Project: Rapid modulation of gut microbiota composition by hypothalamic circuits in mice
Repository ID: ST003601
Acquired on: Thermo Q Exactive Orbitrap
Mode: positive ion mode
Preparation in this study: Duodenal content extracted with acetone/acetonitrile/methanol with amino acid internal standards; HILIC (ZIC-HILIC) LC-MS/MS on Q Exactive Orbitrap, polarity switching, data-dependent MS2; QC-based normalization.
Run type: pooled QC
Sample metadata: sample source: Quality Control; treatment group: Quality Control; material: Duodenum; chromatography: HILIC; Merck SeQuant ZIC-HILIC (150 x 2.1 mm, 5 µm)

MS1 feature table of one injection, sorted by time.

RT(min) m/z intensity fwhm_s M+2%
16.50 212.1392 7.3e4 32 -
16.50 132.1071 7.2e4 32 -
16.50 89.1073 6.2e4 67 -
16.50 213.1232 5.3e4 35 -
16.50 122.0685 5.1e4 42 -
16.50 148.0869 5.1e4 29 -
16.50 63.0636 5.1e4 67 -
16.50 148.0798 4.6e4 45 -
16.50 85.0761 4.4e4 29 -
16.50 149.0710 4.1e4 23 -
16.50 168.0654 3.7e4 32 -
16.50 170.1175 3.3e4 26 -
16.55 157.1084 4.2e4 29 -
16.61 375.2346 4.2e5 16 -
16.61 361.1979 2.0e5 13 -
16.61 191.1390 8.6e4 19 -
16.61 219.0829 6.4e4 16 -
16.61 260.0962 5.4e4 16 -
16.61 282.0783 4.7e4 19 -
16.66 170.0923 1.5e6 13 -
16.66 274.1870 1.5e6 19 -
16.66 61.0287 3.4e5 29 -
16.66 241.1293 1.7e5 13 -
16.66 181.1334 1.6e5 19 -
16.66 199.1315 1.1e5 16 -
16.66 114.1276 8.3e4 29 -
16.66 210.1124 5.2e4 23 -
16.66 84.0663 5.0e4 16 -
16.66 355.3395 3.5e4 35 -
16.71 257.1241 1.7e6 13 -
16.71 246.1809 9.7e5 16 -
16.71 338.1819 3.4e5 13 -
16.71 338.2069 1.5e5 13 -
16.71 290.1819 1.1e5 36 -
16.71 360.2234 1.0e5 13 -
16.71 196.0968 9.9e4 307 -
16.71 199.9753 7.2e4 26 -
16.71 374.2394 6.9e4 16 -
16.71 209.9459 6.4e4 13 -
16.71 575.2236 5.8e4 13 -
